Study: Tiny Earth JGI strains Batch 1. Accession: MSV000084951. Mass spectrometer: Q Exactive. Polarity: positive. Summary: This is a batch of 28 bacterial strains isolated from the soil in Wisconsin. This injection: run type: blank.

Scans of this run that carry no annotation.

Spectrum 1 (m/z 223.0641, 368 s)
73.0476 ... 6.5
98.9760 ... 100.0
116.9865 ... 55.8
134.9970 ... 20.8
149.0236 ... 8.5
158.9729 ... 9.6
158.9969 ... 8.2
163.0187 ... 10.3
177.0076 ... 47.6
181.0295 ... 5.7
195.0181 ... 13.9
223.0643 ... 43.5

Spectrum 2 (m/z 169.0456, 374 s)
109.0652 ... 4.2
130.9822 ... 10.0
137.0192 ... 21.7
144.9977 ... 51.8
155.0297 ... 100.0

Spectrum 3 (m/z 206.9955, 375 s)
119.0194 ... 5.3
132.9586 ... 100.0
146.9741 ... 4.3
150.9691 ... 80.3
161.0298 ... 10.2
164.9848 ... 6.8
174.9692 ... 20.3
174.9804 ... 6.5
179.0403 ... 6.3
192.9800 ... 37.1

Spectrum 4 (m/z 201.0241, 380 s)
118.9680 ... 5.2
130.9822 ... 8.5
144.9978 ... 98.3
159.9704 ... 4.7
168.9979 ... 20.5
177.9811 ... 9.2
187.0085 ... 100.0

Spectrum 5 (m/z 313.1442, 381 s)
91.0550 ... 100.0
98.9758 ... 7.1
149.0238 ... 45.7
225.0437 ... 25.0
298.9608 ... 11.9
299.0628 ... 25.3

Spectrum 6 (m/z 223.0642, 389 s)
73.0476 ... 7.0
91.0580 ... 9.0
98.9760 ... 100.0
116.9864 ... 48.2
134.9968 ... 18.3
149.0236 ... 6.1
158.9728 ... 6.3
158.9966 ... 5.8
176.9835 ... 5.7
177.0074 ... 44.3
195.0183 ... 12.5
223.0642 ... 39.8

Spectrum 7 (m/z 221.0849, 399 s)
53.0396 ... 6.4
73.0476 ... 100.0
91.0581 ... 99.6
98.9759 ... 8.3
111.0809 ... 6.6
116.9639 ... 8.9
132.9586 ... 14.5
134.9743 ... 9.5
142.9966 ... 9.1
146.9743 ... 14.9
155.9745 ... 8.8
156.9787 ... 15.3
174.9884 ... 9.1
179.0005 ... 37.8
188.9847 ... 5.9
193.1590 ... 5.7
206.9885 ... 11.3
221.0847 ... 46.8

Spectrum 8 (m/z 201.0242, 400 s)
118.9679 ... 4.9
130.9822 ... 10.1
144.9978 ... 97.1
168.9979 ... 19.4
177.9812 ... 9.6
187.0084 ... 100.0

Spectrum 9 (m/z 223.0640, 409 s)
73.0475 ... 8.5
91.0580 ... 11.2
98.9759 ... 100.0
116.9864 ... 44.1
134.9967 ... 19.1
149.0235 ... 6.6
158.9729 ... 7.3
158.9970 ... 9.7
176.9830 ... 6.2
177.0073 ... 40.5
191.0002 ... 5.8
195.0179 ... 7.6
207.0315 ... 4.1
209.0122 ... 4.9
223.0640 ... 38.7

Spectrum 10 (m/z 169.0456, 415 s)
130.9822 ... 9.6
137.0192 ... 22.1
144.9978 ... 46.4
155.0298 ... 100.0

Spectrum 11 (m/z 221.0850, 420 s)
53.0395 ... 9.9
73.0476 ... 87.2
91.0581 ... 100.0
95.0500 ... 6.2
98.9761 ... 6.8
116.9638 ... 10.0
132.9586 ... 8.2
142.9966 ... 11.7
146.9743 ... 27.0
155.9745 ... 10.5
156.9784 ... 17.3
160.9898 ... 7.5
164.9848 ... 6.9
174.9886 ... 10.5
179.0006 ... 43.1
193.1593 ... 6.6
206.9886 ... 8.6
221.0849 ... 48.4

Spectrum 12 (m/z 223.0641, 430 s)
73.0476 ... 15.3
75.0444 ... 4.7
91.0580 ... 13.6
93.0548 ... 4.5
95.0861 ... 4.3
98.9759 ... 100.0
116.9864 ... 58.6
134.9968 ... 20.6
149.0235 ... 8.6
158.9725 ... 8.7
158.9968 ... 8.0
176.9833 ... 4.7
177.0075 ... 56.6
191.0007 ... 9.2
195.0181 ... 14.6
207.0322 ... 4.9
209.0121 ... 9.9
223.0641 ... 62.6

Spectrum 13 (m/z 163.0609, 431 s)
98.9760 ... 100.0
102.9687 ... 5.2
116.9864 ... 56.1
130.9633 ... 4.0
134.9968 ... 20.4
149.0452 ... 5.4

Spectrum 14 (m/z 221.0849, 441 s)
73.0476 ... 100.0
91.0580 ... 87.2
98.9760 ... 5.1
116.9636 ... 12.6
132.9586 ... 7.1
134.9742 ... 5.5
142.9966 ... 8.3
146.9741 ... 11.2
150.9692 ... 6.3
155.9747 ... 7.9
156.9776 ... 15.2
173.9850 ... 5.7
174.9883 ... 7.0
175.1487 ... 5.8
179.0005 ... 33.1
188.9848 ... 6.6
206.9887 ... 8.6
221.0847 ... 47.3

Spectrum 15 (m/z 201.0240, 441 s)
118.9678 ... 5.1
130.9822 ... 8.2
144.9978 ... 83.6
168.9979 ... 20.4
177.9811 ... 11.0
187.0085 ... 100.0

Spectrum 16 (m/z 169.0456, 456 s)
130.9822 ... 6.8
137.0192 ... 20.2
144.9977 ... 38.9
155.0297 ... 100.0

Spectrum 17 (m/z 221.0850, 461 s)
73.0476 ... 89.4
91.0580 ... 100.0
98.9759 ... 6.2
111.0811 ... 5.1
116.9638 ... 10.2
132.9586 ... 7.7
142.9965 ... 10.2
146.9742 ... 10.6
155.9743 ... 9.6
156.9783 ... 13.1
164.9850 ... 4.9
174.9881 ... 7.9
179.0007 ... 24.7
188.9851 ... 5.9
193.1592 ... 6.1
206.9886 ... 6.5
221.0847 ... 51.1

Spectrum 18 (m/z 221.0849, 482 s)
57.0708 ... 4.7
73.0476 ... 98.8
91.0580 ... 100.0
98.9758 ... 5.5
111.0809 ... 7.1
116.9638 ... 7.0
132.9586 ... 7.3
137.0966 ... 4.2
142.9967 ... 6.0
146.9743 ... 11.9
150.9692 ... 4.1
155.9742 ... 8.1
156.9785 ... 14.7
173.9850 ... 4.0
174.9878 ... 5.4
179.0008 ... 19.0
188.9850 ... 7.4
221.0848 ... 59.9

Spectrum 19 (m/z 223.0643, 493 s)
73.0476 ... 7.7
91.0581 ... 9.3
98.9760 ... 100.0
116.9864 ... 54.0
134.9968 ... 13.8
149.0239 ... 10.0
158.9967 ... 6.4
177.0074 ... 34.1
195.0183 ... 6.3
207.0315 ... 6.6
208.9568 ... 7.5
223.0641 ... 50.8

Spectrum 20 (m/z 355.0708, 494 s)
60.0536 ... 4.8
73.0476 ... 49.0
91.0582 ... 75.0
91.9392 ... 4.0
103.0760 ... 100.0
104.0794 ... 26.4
180.9789 ... 10.5
209.0262 ... 4.2
285.0104 ... 81.7
290.9480 ... 7.7
308.9218 ... 7.3
355.0707 ... 53.2

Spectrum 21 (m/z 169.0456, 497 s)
81.0707 ... 4.0
104.9639 ... 6.0
109.0654 ... 4.7
130.9821 ... 10.2
137.0193 ... 19.9
144.9979 ... 37.9
155.0298 ... 100.0

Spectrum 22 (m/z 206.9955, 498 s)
119.0194 ... 4.8
132.9586 ... 100.0
146.9743 ... 4.6
150.9692 ... 79.8
161.0297 ... 6.3
164.9849 ... 5.4
174.9693 ... 19.1
174.9805 ... 9.2
179.0403 ... 5.0
192.9801 ... 40.9
192.9908 ... 5.9

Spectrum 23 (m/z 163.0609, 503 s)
98.9760 ... 100.0
102.9687 ... 5.1
116.9864 ... 57.8
134.9968 ... 19.5
149.0452 ... 16.4
163.0609 ... 8.6

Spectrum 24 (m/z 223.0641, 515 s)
73.0476 ... 8.7
91.0580 ... 7.4
98.9760 ... 100.0
116.9864 ... 61.2
134.9968 ... 21.0
149.0237 ... 4.8
158.9729 ... 5.0
158.9967 ... 7.2
176.9834 ... 7.3
177.0076 ... 44.4
191.0005 ... 6.1
195.0181 ... 9.2
208.9567 ... 8.4
223.0642 ... 26.8

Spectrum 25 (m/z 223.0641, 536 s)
73.0476 ... 8.4
91.0580 ... 12.4
98.9759 ... 100.0
116.9864 ... 45.0
134.9968 ... 16.6
158.9729 ... 6.3
177.0076 ... 34.1
191.0008 ... 5.6
195.0181 ... 6.8
207.0322 ... 5.7
208.9573 ... 10.8
209.0117 ... 6.4
223.0641 ... 24.7

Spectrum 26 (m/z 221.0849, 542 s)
73.0476 ... 85.4
91.0580 ... 100.0
95.0497 ... 4.4
98.9759 ... 6.8
111.0810 ... 5.4
116.9637 ... 6.4
132.9585 ... 6.4
142.9967 ... 8.6
146.9742 ... 20.8
155.9744 ... 9.1
156.9776 ... 8.8
160.9896 ... 4.7
164.9849 ... 5.8
174.9879 ... 5.7
179.0006 ... 22.0
188.9851 ... 8.8
193.1591 ... 4.8
221.0846 ... 49.3

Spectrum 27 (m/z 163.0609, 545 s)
98.9759 ... 100.0
102.9686 ... 5.5
116.9864 ... 57.2
134.9967 ... 20.7
149.0451 ... 22.9
163.0608 ... 13.4

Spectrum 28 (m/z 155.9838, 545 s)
70.9586 ... 7.4
82.9984 ... 7.0
101.0089 ... 55.6
111.9849 ... 8.9
119.0194 ... 68.5
124.0248 ... 30.9
132.9586 ... 30.2
133.0349 ... 10.8
137.0298 ... 5.8
142.0352 ... 100.0
150.9692 ... 9.8

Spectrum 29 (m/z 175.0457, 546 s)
101.0089 ... 56.1
119.0194 ... 100.0
133.0349 ... 4.7
137.0298 ... 11.5
161.0298 ... 19.0

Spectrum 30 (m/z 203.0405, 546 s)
101.0089 ... 42.2
119.0194 ... 100.0
125.0061 ... 10.0
137.0299 ... 12.8
161.0298 ... 63.1
179.0405 ... 40.5
186.0502 ... 17.0

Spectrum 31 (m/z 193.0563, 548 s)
101.0089 ... 33.5
119.0193 ... 96.3
132.9585 ... 16.3
133.0348 ... 8.6
137.0297 ... 14.8
143.0191 ... 5.4
150.9691 ... 12.6
161.0297 ... 100.0
179.0404 ... 68.2

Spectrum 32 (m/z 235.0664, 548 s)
101.0089 ... 24.0
119.0194 ... 47.9
137.0297 ... 5.8
143.0193 ... 6.0
161.0298 ... 100.0
179.0405 ... 54.5
203.0405 ... 5.6
221.0085 ... 23.8
221.0510 ... 5.1

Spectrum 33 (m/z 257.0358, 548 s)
98.9759 ... 12.7
101.0090 ... 4.3
119.0194 ... 9.1
225.0006 ... 100.0
243.0108 ... 50.9

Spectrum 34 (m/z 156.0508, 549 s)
70.9587 ... 25.3
72.9379 ... 8.5
88.9691 ... 4.4
111.9849 ... 33.6
119.0194 ... 6.7
129.9953 ... 5.3
132.9586 ... 100.0
142.0352 ... 9.5
150.9691 ... 63.9

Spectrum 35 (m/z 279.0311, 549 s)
57.0708 ... 12.0
149.0237 ... 100.0
201.0468 ... 61.7
219.0574 ... 95.4
265.0153 ... 19.4

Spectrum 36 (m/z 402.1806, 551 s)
65.0456 ... 4.1
73.0477 ... 18.5
85.9098 ... 4.5
91.0583 ... 11.2
101.0605 ... 4.2
149.0451 ... 24.3
167.0560 ... 26.0
189.9215 ... 6.4
221.0851 ... 29.6
225.0434 ... 100.0
239.0954 ... 92.2
295.1040 ... 38.8
299.0625 ... 32.4
313.1146 ... 9.0
377.3635 ... 5.6

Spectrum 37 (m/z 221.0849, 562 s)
53.0395 ... 17.7
73.0476 ... 100.0
91.0580 ... 80.5
95.0496 ... 12.5
98.9760 ... 4.5
116.9639 ... 12.4
132.9586 ... 10.0
134.9743 ... 10.9
142.9966 ... 34.7
146.9742 ... 12.4
155.9747 ... 13.1
156.9777 ... 22.4
160.9897 ... 4.3
161.0968 ... 9.4
174.9881 ... 11.4
179.0006 ... 54.8
221.0848 ... 50.5

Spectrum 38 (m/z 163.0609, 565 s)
98.9759 ... 100.0
102.9687 ... 5.1
105.0340 ... 7.1
116.9864 ... 61.9
134.9968 ... 23.2
145.0651 ... 5.3
149.0451 ... 14.1
163.0609 ... 8.4

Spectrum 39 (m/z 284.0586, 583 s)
187.0054 ... 5.9
225.0215 ... 5.8
243.0321 ... 13.3
261.0425 ... 100.0
279.0532 ... 4.0

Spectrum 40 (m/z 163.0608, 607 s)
98.9760 ... 100.0
102.9687 ... 4.9
116.9864 ... 67.0
130.9632 ... 4.1
134.9968 ... 27.1
145.0651 ... 7.2
149.0452 ... 11.6
163.0609 ... 6.1

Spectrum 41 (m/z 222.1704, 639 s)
73.0476 ... 22.4
74.0511 ... 4.1
87.0447 ... 6.1
91.0581 ... 25.1
92.0576 ... 6.0
92.0615 ... 4.5
116.9725 ... 23.3
131.9957 ... 12.6
157.9748 ... 38.2
175.9857 ... 100.0

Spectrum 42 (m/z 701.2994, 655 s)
94.0531 ... 4.0
177.1277 ... 7.5
179.0004 ... 9.3
205.0160 ... 20.7
309.0785 ... 5.9
335.9409 ... 4.4
379.1211 ... 100.0
416.2293 ... 5.2
423.1476 ... 16.1
641.2777 ... 21.2

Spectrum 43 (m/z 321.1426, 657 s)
153.0401 ... 4.6
163.0757 ... 30.0
167.0194 ... 5.1
169.0351 ... 6.8
177.1278 ... 26.2
179.0007 ... 5.9
185.0299 ... 9.4
205.0160 ... 23.5
222.8989 ... 21.6
229.8963 ... 17.2
237.1339 ... 12.4
240.9096 ... 20.3
247.9075 ... 7.3
264.9096 ... 38.1
279.8957 ... 8.1
282.9201 ... 19.8
288.9095 ... 22.6
306.9203 ... 100.0

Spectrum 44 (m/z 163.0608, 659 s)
98.9760 ... 100.0
102.9687 ... 4.7
116.9864 ... 57.7
134.9968 ... 22.6
149.0452 ... 7.0
163.0608 ... 4.5

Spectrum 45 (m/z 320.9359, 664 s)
163.0756 ... 26.5
169.0351 ... 6.4
177.1277 ... 24.7
179.0007 ... 5.5
185.0300 ... 9.4
205.0162 ... 25.6
222.8991 ... 19.6
229.8962 ... 16.4
237.1341 ... 12.1
240.9096 ... 19.8
246.8979 ... 5.8
247.9069 ... 6.2
264.9097 ... 40.9
274.9730 ... 6.2
279.8967 ... 6.7
282.9202 ... 20.9
288.9095 ... 24.6
306.9202 ... 100.0

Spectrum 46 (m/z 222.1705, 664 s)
53.0394 ... 4.2
73.0477 ... 25.1
74.0471 ... 4.1
87.0447 ... 4.3
91.0581 ... 31.2
92.0575 ... 6.3
116.9724 ... 24.8
131.9956 ... 12.8
134.9586 ... 4.2
142.9965 ... 9.5
144.0001 ... 4.1
152.9694 ... 4.7
157.9747 ... 31.8
175.9856 ... 100.0

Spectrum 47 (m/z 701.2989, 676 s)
177.1277 ... 10.1
205.0162 ... 24.5
309.0781 ... 9.5
379.1208 ... 100.0
423.1472 ... 7.9
641.2773 ... 14.4

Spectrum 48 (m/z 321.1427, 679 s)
153.0400 ... 6.1
163.0757 ... 58.2
167.0194 ... 10.2
169.0350 ... 11.0
177.1278 ... 39.7
179.0007 ... 12.3
185.0300 ... 13.9
205.0162 ... 46.9
222.8990 ... 18.7
229.8963 ... 15.4
237.1340 ... 24.9
240.9097 ... 18.8
264.9097 ... 38.5
279.8968 ... 7.0
282.9202 ... 22.5
288.9097 ... 23.7
303.2169 ... 5.8
306.9203 ... 100.0

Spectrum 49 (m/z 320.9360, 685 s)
153.0400 ... 5.1
163.0757 ... 41.7
167.0190 ... 5.5
169.0350 ... 10.6
177.1277 ... 35.2
179.0005 ... 9.8
185.0300 ... 14.8
205.0162 ... 36.0
222.8991 ... 20.7
229.8962 ... 18.7
237.1338 ... 18.4
240.9097 ... 19.8
247.9068 ... 5.1
264.9098 ... 38.8
279.8972 ... 6.0
282.9202 ... 22.0
288.9097 ... 21.4
306.9202 ... 100.0

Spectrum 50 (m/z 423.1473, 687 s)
116.9636 ... 7.3
173.1333 ... 6.2
179.0004 ... 24.8
205.0162 ... 100.0
223.0272 ... 6.5
423.1470 ... 26.4

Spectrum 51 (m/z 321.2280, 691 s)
153.0402 ... 10.8
163.0756 ... 85.4
164.0791 ... 8.8
167.0195 ... 11.5
169.0351 ... 17.8
177.1278 ... 69.8
179.0006 ... 15.6
185.0301 ... 20.2
205.0162 ... 71.3
222.8988 ... 20.4
229.8960 ... 20.2
237.1340 ... 31.9
240.9093 ... 24.2
264.9096 ... 43.6
282.9204 ... 19.9
288.9094 ... 28.5
306.9202 ... 100.0
321.2280 ... 39.1

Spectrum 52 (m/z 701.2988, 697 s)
177.1277 ... 15.1
205.0162 ... 20.8
309.0784 ... 7.1
379.1208 ... 100.0
423.1477 ... 7.9
641.2766 ... 27.5

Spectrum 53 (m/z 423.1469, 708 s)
116.9639 ... 9.1
173.1328 ... 7.1
179.0006 ... 31.2
205.0163 ... 100.0
259.2424 ... 4.3
423.1470 ... 31.3

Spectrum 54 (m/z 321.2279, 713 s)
153.0402 ... 11.6
163.0756 ... 91.0
164.0790 ... 9.7
167.0193 ... 15.1
169.0351 ... 21.2
177.1278 ... 72.4
179.0005 ... 24.1
185.0300 ... 28.9
205.0162 ... 82.5
222.8992 ... 15.9
229.8962 ... 14.3
237.1341 ... 39.9
240.9096 ... 19.8
264.9095 ... 35.0
282.9201 ... 19.4
288.9093 ... 25.7
306.9202 ... 100.0
321.2278 ... 49.5

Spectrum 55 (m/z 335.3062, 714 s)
69.0455 ... 16.6
151.0242 ... 7.0
153.0402 ... 9.2
167.0193 ... 9.6
169.0349 ... 17.8
185.0300 ... 16.5
219.1235 ... 3.6
235.1178 ... 1.6
237.1339 ... 28.5
279.0347 ... 1.7
303.2172 ... 8.2
321.2278 ... 40.2
335.3062 ... 100.0

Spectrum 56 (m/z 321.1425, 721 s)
153.0400 ... 13.8
161.0965 ... 7.3
163.0757 ... 100.0
167.0196 ... 14.1
169.0348 ... 20.9
177.1278 ... 84.5
179.0006 ... 18.8
185.0300 ... 27.8
205.0162 ... 77.8
222.8990 ... 15.2
229.8961 ... 10.6
237.1340 ... 46.4
240.9096 ... 17.1
264.9097 ... 34.0
282.9203 ... 19.4
288.9095 ... 21.0
303.2169 ... 11.1
306.9202 ... 90.8

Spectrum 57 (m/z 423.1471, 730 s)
116.9639 ... 7.0
173.1329 ... 6.1
179.0005 ... 26.7
205.0162 ... 100.0
223.0267 ... 4.0
423.1473 ... 30.7

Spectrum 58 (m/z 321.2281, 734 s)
57.0708 ... 10.1
153.0401 ... 12.9
163.0756 ... 100.0
164.0790 ... 11.7
167.0194 ... 14.7
169.0351 ... 21.9
177.1278 ... 81.5
179.0005 ... 20.5
185.0300 ... 29.1
205.0162 ... 80.2
222.8990 ... 14.0
237.1340 ... 44.7
240.9095 ... 11.3
264.9097 ... 20.2
282.9200 ... 14.1
288.9093 ... 17.0
306.9201 ... 62.2
321.2278 ... 45.8

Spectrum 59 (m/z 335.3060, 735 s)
69.0456 ... 16.9
151.0242 ... 6.0
153.0401 ... 9.8
167.0194 ... 10.0
169.0349 ... 16.0
185.0300 ... 20.8
219.1233 ... 2.7
235.1183 ... 2.1
237.1340 ... 32.2
253.1293 ... 5.0
257.2269 ... 3.0
303.2177 ... 7.9
321.2282 ... 39.2
335.3063 ... 100.0

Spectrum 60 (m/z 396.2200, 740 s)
72.9379 ... 9.4
89.9644 ... 12.6
128.9637 ... 9.2
352.1931 ... 25.7
354.2096 ... 100.0
396.2199 ... 48.0

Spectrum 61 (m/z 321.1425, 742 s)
57.0707 ... 10.2
151.0246 ... 8.3
153.0400 ... 15.9
163.0757 ... 100.0
167.0195 ... 23.1
169.0351 ... 24.9
177.1278 ... 77.1
179.0005 ... 18.3
185.0301 ... 29.1
205.0162 ... 82.9
222.8994 ... 15.7
237.1341 ... 41.9
240.9096 ... 10.1
264.9097 ... 19.9
282.9205 ... 11.0
288.9098 ... 15.2
303.2174 ... 10.1
306.9203 ... 60.3

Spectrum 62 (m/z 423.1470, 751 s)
116.9638 ... 5.7
160.9897 ... 4.2
173.1329 ... 6.4
179.0006 ... 28.4
205.0162 ... 100.0
423.1473 ... 29.5

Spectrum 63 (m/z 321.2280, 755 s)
57.0708 ... 11.0
151.0245 ... 11.0
153.0401 ... 13.5
163.0756 ... 100.0
164.0791 ... 10.2
167.0195 ... 16.6
169.0350 ... 23.9
177.1278 ... 79.8
178.1311 ... 8.8
179.0006 ... 21.9
185.0300 ... 28.9
205.0162 ... 87.4
237.1340 ... 46.4
264.9095 ... 13.1
288.9096 ... 9.6
303.2173 ... 10.3
306.9203 ... 36.3
321.2279 ... 54.1

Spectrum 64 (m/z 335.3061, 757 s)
69.0456 ... 15.1
135.0294 ... 2.5
151.0243 ... 8.8
153.0400 ... 10.0
167.0192 ... 13.0
169.0350 ... 17.7
185.0300 ... 20.7
219.1230 ... 4.2
235.1182 ... 2.9
237.1340 ... 38.1
253.1292 ... 5.8
257.2258 ... 3.0
303.2171 ... 8.9
321.2279 ... 48.7
335.3060 ... 100.0

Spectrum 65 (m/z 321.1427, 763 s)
57.0708 ... 9.6
151.0244 ... 12.2
153.0400 ... 15.9
163.0756 ... 100.0
167.0194 ... 18.4
169.0351 ... 31.9
177.1278 ... 83.3
179.0005 ... 20.1
185.0300 ... 31.8
205.0162 ... 90.3
222.8990 ... 9.3
237.1341 ... 60.6
253.1292 ... 11.2
264.9098 ... 15.7
282.9200 ... 8.4
288.9092 ... 10.5
303.2172 ... 13.2
306.9203 ... 41.6

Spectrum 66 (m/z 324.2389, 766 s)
135.0805 ... 5.2
153.0037 ... 34.6
155.0190 ... 4.6
157.1232 ... 4.5
171.0143 ... 75.5
221.1025 ... 17.6
223.1186 ... 15.2
229.8960 ... 4.7
239.1136 ... 43.1
279.8970 ... 4.7
289.2008 ... 14.6
307.2123 ... 100.0

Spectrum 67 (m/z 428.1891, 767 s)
69.0707 ... 9.7
103.0393 ... 4.6
155.1432 ... 12.9
171.1384 ... 29.1
189.1486 ... 9.1
305.0993 ... 9.6
307.1151 ... 34.1
309.1307 ... 4.0
325.1244 ... 8.2
396.1608 ... 16.6
414.1732 ... 100.0

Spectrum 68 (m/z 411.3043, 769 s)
69.0455 ... 29.2
77.0060 ... 2.9
95.0166 ... 4.0
95.0861 ... 1.8
145.0430 ... 3.8
379.3147 ... 40.1
393.2934 ... 12.9
393.3307 ... 3.1
411.3045 ... 100.0

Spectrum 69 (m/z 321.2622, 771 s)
57.0708 ... 8.3
151.0244 ... 11.4
153.0401 ... 15.9
161.0962 ... 6.9
163.0757 ... 100.0
164.0790 ... 8.5
167.0193 ... 18.3
169.0351 ... 25.1
177.1278 ... 72.9
179.0004 ... 16.1
185.0300 ... 35.1
205.0162 ... 75.1
237.1341 ... 54.0
253.1289 ... 8.2
264.9099 ... 9.9
282.9201 ... 6.8
303.2173 ... 10.2
306.9203 ... 26.7

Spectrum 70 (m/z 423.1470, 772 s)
116.9637 ... 6.4
173.1326 ... 5.7
179.0005 ... 26.6
205.0161 ... 100.0
223.0268 ... 4.6
423.1470 ... 31.9

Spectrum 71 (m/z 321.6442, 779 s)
57.0708 ... 11.1
151.0244 ... 10.7
153.0400 ... 16.6
161.0964 ... 8.1
163.0757 ... 100.0
164.0790 ... 17.4
167.0193 ... 22.3
169.0350 ... 27.8
177.1277 ... 71.6
178.1311 ... 13.9
179.0005 ... 19.8
185.0300 ... 35.1
185.1541 ... 8.6
205.0163 ... 74.1
206.0197 ... 6.7
237.1340 ... 52.4
253.1294 ... 7.8
303.2172 ... 10.9

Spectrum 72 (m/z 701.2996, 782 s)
87.0448 ... 4.4
177.1278 ... 12.2
179.0007 ... 5.6
205.0162 ... 23.0
309.0790 ... 7.9
379.1209 ... 100.0
423.1477 ... 8.8
641.2786 ... 15.7

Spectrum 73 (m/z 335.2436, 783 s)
69.0455 ... 26.9
135.0294 ... 4.9
151.0244 ... 14.9
153.0400 ... 21.2
167.0194 ... 28.5
169.0350 ... 39.0
185.0300 ... 45.3
219.1236 ... 7.2
235.1185 ... 6.4
237.1340 ... 69.7
253.1289 ... 12.8
257.2267 ... 4.7
303.2167 ... 18.3
321.2280 ... 100.0

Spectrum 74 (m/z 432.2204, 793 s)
173.1330 ... 14.2
400.1925 ... 18.6
418.2045 ... 100.0
